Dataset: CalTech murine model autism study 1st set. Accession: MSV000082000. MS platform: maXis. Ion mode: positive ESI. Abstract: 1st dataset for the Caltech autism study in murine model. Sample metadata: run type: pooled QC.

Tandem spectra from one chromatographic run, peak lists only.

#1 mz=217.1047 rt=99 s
<10%: 84.9526	100.9921	143.9924	176.9368	177.0118	178.9702	193.9588 | 10-50%: 194.0340 | >50%: 217.1053

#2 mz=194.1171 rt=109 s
<10%: 83.0847	99.9857	113.0078	135.0213	146.9630	148.9710	157.0112	164.9837	170.9593	171.0373	172.9827	174.9743	192.0125 | 10-50%: 89.0581	135.0450	136.0443 | >50%: 194.1187

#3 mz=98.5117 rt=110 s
10-50%: 76.9979	87.0044	88.0249	90.9490 | >50%: 96.0086

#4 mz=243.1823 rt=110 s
<10%: 85.0646	115.9783	123.1025	145.0478	162.0802	163.0290	173.1168	177.9436	194.9393	196.9431	199.0428	203.1099	204.1101	214.9243	214.9578 | 10-50%: 102.0953	193.1383	202.1060 | >50%: 243.1831

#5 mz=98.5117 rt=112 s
10-50%: 79.0055	88.0059 | >50%: 87.0043

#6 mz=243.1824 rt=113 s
<10%: 85.0616	95.0839	102.0731	115.0401	126.0312	138.9860	167.9746	174.0206	194.1381	195.9696	201.1549	202.1048	203.9766	218.0453	234.9687	241.1384 | 10-50%: 102.0879	123.1185 | >50%: 243.1817

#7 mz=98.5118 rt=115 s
10-50%: 77.9982	81.9349	88.0014	90.9463 | >50%: 87.0061	96.0107

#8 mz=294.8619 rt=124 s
<10%: 82.0735	92.0979	102.0869	115.0391	124.0819	124.1184	159.0670	168.0964	212.9840	228.1222	247.0394	250.8092	250.8861	263.1627	268.1223 | 10-50%: 123.1156	143.0993	193.1357	202.1030	224.1499 | >50%: 223.8238	294.8588

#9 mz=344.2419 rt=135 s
<10%: 84.0818	115.0428	131.1184	148.9315	169.0168	172.9964	195.0132	212.2046	245.1287	251.1366	265.0534	280.8893	320.9453 | 10-50%: 84.9613	123.1158	130.1223	231.0500	235.1085	245.8800	258.0594	269.0694 | >50%: 344.2417

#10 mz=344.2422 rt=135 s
<10%: 156.1376	212.9552	300.0049 | 10-50%: 84.0788	103.0475	105.0319	123.1193	157.1415	163.0717	198.0025	205.0088	211.9111	243.0199	248.0098	249.1719	251.9477	256.0777	260.9215	298.9790	323.8965	335.0405 | >50%: 130.1221

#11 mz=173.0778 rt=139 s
<10%: 95.0877	125.9836	128.9830	130.9709	133.9212	145.9774	161.0082	162.0107	167.0097	167.9461	169.8215	170.1885 | 10-50%: 131.9292	132.0041	149.9406	150.0136 | >50%: 173.0787

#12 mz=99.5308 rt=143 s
10-50%: 87.9019	88.0230	90.9467	98.0155 | >50%: 87.0035	96.0080

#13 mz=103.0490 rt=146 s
<10%: 97.0059 | 10-50%: 97.0282 | >50%: 79.0170	88.0231

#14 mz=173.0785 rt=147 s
<10%: 84.0795	104.0091	122.0166	167.9524 | 10-50%: 132.0072	149.9378	150.0145 | >50%: 173.0792

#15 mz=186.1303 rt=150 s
<10%: 114.9686	159.0090	169.0384	181.0158 | 10-50%: 81.0687	84.9617	97.9869	107.0522	127.0921	131.0054	144.9877	145.1055	158.9563	161.9679	163.9420	164.1200	166.1219	175.9721	177.0169	180.0156	181.1246 | >50%: 163.1137

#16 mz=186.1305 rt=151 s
<10%: 75.0291	93.0349	117.9798	125.9725	144.0937	146.0195	161.9981	164.1117	172.9957	177.0202 | 10-50%: 84.9596	126.0306	127.0959	143.9983	145.0967	159.0083	160.0641	161.9683	163.9419	181.1198	186.1324 | >50%: 163.1166

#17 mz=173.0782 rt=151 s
<10%: 122.0192	130.0631	131.9314	133.0012	140.9547	151.9376 | 10-50%: 86.0198	132.0034	149.9387	150.0140	151.0478 | >50%: 173.0798

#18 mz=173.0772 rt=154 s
<10%: 88.0146	131.0133	131.0836	132.9959	152.1932	153.9861	158.9001	167.9526	171.0454 | 10-50%: 116.0195	131.9302	149.9399	150.0745	151.9363	155.9752	161.0845 | >50%: 150.0144	173.0764

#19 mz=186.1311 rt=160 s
<10%: 92.1262	102.9763	117.9823	125.9987	132.9652	134.9572	142.0740	144.9902	146.1043	161.9673	167.9210	169.9898	172.9916	177.0123 | 10-50%: 75.0237	121.0672	127.0941	143.9972	145.0965	181.1247 | >50%: 163.1139	186.1335

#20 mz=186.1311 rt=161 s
<10%: 84.9596	143.9534	143.9982	161.9847	162.9981	164.1181	167.0234	167.1427	177.0186	182.1250 | 10-50%: 75.0257	93.0311	127.0956	145.1027	159.0371	178.0042	181.1266 | >50%: 163.1154	186.1324

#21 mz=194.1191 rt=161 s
<10%: 82.0249	101.0015	136.9491	150.9509	153.0355 | 10-50%: 99.9865	130.9929	133.0879	135.0430	140.0050	167.0229	170.9610	177.0081	186.0884 | >50%: 194.1180

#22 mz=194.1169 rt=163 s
<10%: 116.0007	135.1124	141.0023	147.0142	151.9423	167.9524	170.9494	177.0190	183.9132	188.9095 | 10-50%: 110.0073	135.0434	188.9602 | >50%: 194.1190

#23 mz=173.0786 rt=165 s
<10%: 90.9033	99.0012	113.9628	121.0015	140.9483	151.9373	168.0224 | 10-50%: 131.9294	132.0011	149.9349	150.0176 | >50%: 173.0774

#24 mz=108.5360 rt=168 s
10-50%: 94.9994	99.0105	103.9016	104.0109	105.0188 | >50%: 87.0035

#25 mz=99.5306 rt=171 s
10-50%: 77.9983 | >50%: 87.0051	88.0231	96.0074	97.0070

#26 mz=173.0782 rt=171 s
<10%: 86.0964	88.0149	99.9955	125.9877	131.0057	131.0288	131.9267	132.9234	140.0218	148.9737	149.9119	149.9403	152.0638	167.0226	167.9527 | 10-50%: 132.0023	150.0132 | >50%: 173.0765

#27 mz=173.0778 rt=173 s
<10%: 88.0049	131.9273	132.0009	140.9962	148.0199	151.0182	160.9911	167.9503 | 10-50%: 149.9402	150.0150 | >50%: 173.0783

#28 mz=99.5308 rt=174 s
10-50%: 79.0009	86.0043	87.0024	88.0072	95.0074 | >50%: 96.0088

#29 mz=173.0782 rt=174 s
<10%: 100.9902	162.0718	167.9514	170.0208 | 10-50%: 131.9241	132.0000	149.9392	150.0134	155.0655 | >50%: 173.0794

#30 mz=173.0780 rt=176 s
<10%: 80.0035	107.0608	109.1021	120.0232	122.0249	130.0562	131.0011	131.0304	131.9299	131.9661	136.1178	141.1246	143.9906	151.0188	151.9311	154.9642	159.0063	167.0211 | 10-50%: 88.0128	149.9383	150.0099 | >50%: 173.0792

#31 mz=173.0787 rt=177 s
<10%: 107.0384	131.9275	131.9719	132.0034	140.0308	158.0019	168.9508 | 10-50%: 131.0825	149.9410	150.0140 | >50%: 173.0786

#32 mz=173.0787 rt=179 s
<10%: 74.9286	90.9026	134.9891	140.0302	149.9449	163.9679	167.9507	168.9084 | 10-50%: 88.0760	108.9108	131.0150	131.9303	132.0032	149.9276	150.0138	151.9315 | >50%: 173.0771

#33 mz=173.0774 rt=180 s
<10%: 125.9831	126.9999	133.0188	143.9753	152.9986	167.9430 | 10-50%: 90.9031	97.0650	99.0005	131.0284	132.0042	149.0200	149.9754	150.0133	150.9437	151.9351	154.9643	160.0248	165.9717 | >50%: 173.0797

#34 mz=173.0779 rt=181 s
<10%: 88.0109	90.9026	125.9933	130.0593	131.9263	143.9749	146.9692	149.9368	149.9535	154.9662	158.9963 | 10-50%: 132.0033	150.0137 | >50%: 173.0788

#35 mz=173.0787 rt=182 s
<10%: 163.0008 | 10-50%: 105.0087	125.9834	131.9283	132.0018	133.9280	140.0334	149.9414	150.0131	152.9446 | >50%: 173.0788

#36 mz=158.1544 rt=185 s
<10%: 114.0892	131.0865 | 10-50%: 117.9540	128.9518	142.9898	149.9691 | >50%: 158.1553

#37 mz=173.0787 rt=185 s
<10%: 131.9336	149.0098	155.0052	158.0650	166.0235	169.9991 | 10-50%: 116.0059	122.0230	131.0101	132.0016	140.0363	149.0408	149.9358	149.9685	150.0162	162.0100 | >50%: 173.0771

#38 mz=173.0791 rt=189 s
<10%: 131.9993	157.0110 | 10-50%: 131.9091	131.9316	149.9411	150.0135	154.0525 | >50%: 173.0758

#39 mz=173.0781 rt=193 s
<10%: 83.0842	88.0068	108.9781	131.9292	131.9982	135.1146	146.0131	147.0617	149.9326	150.9671	158.9846	160.9975	166.9582 | 10-50%: 150.0154 | >50%: 173.0775

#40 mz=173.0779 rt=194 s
<10%: 90.9040	123.0224	126.9982	140.0322	147.9820	149.9150	149.9359	150.0127	150.1255	153.9541	166.9573 | 10-50%: 116.0032	131.8974	132.0003	167.9539 | >50%: 173.0782

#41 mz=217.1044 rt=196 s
<10%: 97.0971	114.9727	134.8771	134.9592	140.9937	144.1409	159.0077	164.1518	169.9851	172.0936	176.9697	177.0060	179.0718	189.1275	204.0025 | 10-50%: 149.0197	151.9382	194.9624 | >50%: 217.1039

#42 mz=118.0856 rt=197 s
10-50%: 96.5117 | >50%: 118.0861

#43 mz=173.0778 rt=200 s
<10%: 108.9607	122.0211	128.0460	130.0461	132.0148	132.8865	150.9037	150.9514	163.9697 | 10-50%: 131.0272	131.9309	149.9404	150.0134	151.0397 | >50%: 173.0800

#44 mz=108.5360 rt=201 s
10-50%: 85.9885	86.0256	87.0128	99.9462 | >50%: 95.0121	96.0082

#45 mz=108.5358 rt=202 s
>50%: 95.0122	96.0071

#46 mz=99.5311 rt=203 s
10-50%: 86.0037	95.9961 | >50%: 87.0040	95.0082

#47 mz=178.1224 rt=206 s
<10%: 119.0046	126.0289	136.9648	140.9890	149.0053	156.9756	159.0058	172.9531 | 10-50%: 97.9865	119.0472	142.9670	149.0248	167.0235 | >50%: 178.1201

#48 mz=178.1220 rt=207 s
<10%: 97.9548	133.1003	140.9968	149.9848	161.1056	162.9607	172.9558 | 10-50%: 97.9902	119.0473	131.0035	167.0228 | >50%: 178.1236

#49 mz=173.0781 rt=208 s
<10%: 157.0836	161.8342 | 10-50%: 103.0494	130.0623	131.0323	131.9312	131.9968	140.0081	150.0117	153.0412	165.0088	171.1031 | >50%: 149.9402	173.0774

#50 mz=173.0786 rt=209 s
<10%: 90.9017	107.0000	143.9997	148.9747	150.0516	150.8264	151.0062	153.9565	154.9478	167.0150	170.1904 | 10-50%: 128.1045	131.9306	132.0017	140.0348	149.9379	150.0115	151.9340	152.9741 | >50%: 173.0778

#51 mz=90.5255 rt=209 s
10-50%: 86.0189 | >50%: 79.0176	87.0033	88.0232

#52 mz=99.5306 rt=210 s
10-50%: 87.0025	90.9459	96.0043 | >50%: 97.0298

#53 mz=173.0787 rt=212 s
<10%: 96.9333	105.0537	116.1105	131.9178	131.9964	143.9981 | 10-50%: 129.0640	149.9397	150.0133	161.0265 | >50%: 173.0793

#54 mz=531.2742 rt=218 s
<10%: 79.0529	119.0531	133.0010	133.0411	135.0813	168.0153	177.0876	181.0345	200.1035	237.1312	264.1292	387.1093	397.2003	411.1805	461.1348	471.1766	489.1344 | 10-50%: 120.0893	133.0632	263.1273	437.1893 | >50%: 119.0848

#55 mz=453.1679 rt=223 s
<10%: 99.9782	119.0879	179.0028	183.0043	190.8904	215.0452	236.9370	248.1198	274.9689	289.9813	324.9664	339.2085	355.9940	376.8459	380.1783	401.9656	406.8822	410.2159	431.0675	436.2603	448.9287 | >50%: 453.1694

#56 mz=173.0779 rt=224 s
<10%: 130.0632	131.9992	132.8992	148.9819	149.9392	151.9328	154.9637	161.0563	167.9573 | 10-50%: 131.0272	131.9280	150.0145 | >50%: 173.0775

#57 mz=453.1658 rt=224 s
<10%: 274.8561	293.0486	312.1664	322.9992	350.9531	367.8247	392.9064	393.0735	425.1044 | 10-50%: 84.9600	221.9742	264.1090	298.8181	310.8816	321.1960	359.4023	368.9020	385.9138	406.0347 | >50%: 453.1639

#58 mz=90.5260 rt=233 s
<10%: 87.9387 | 10-50%: 79.0172	86.9866	87.0036	88.0019	88.1054 | >50%: 88.0228

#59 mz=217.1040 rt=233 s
<10%: 133.9285	152.9711	163.1496	175.9758	179.0052	191.0670	195.1418	213.0191	213.9799 | 10-50%: 208.1128 | >50%: 217.1041

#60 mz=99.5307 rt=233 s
>50%: 77.9939	86.0023	87.0013	87.9933	96.0032
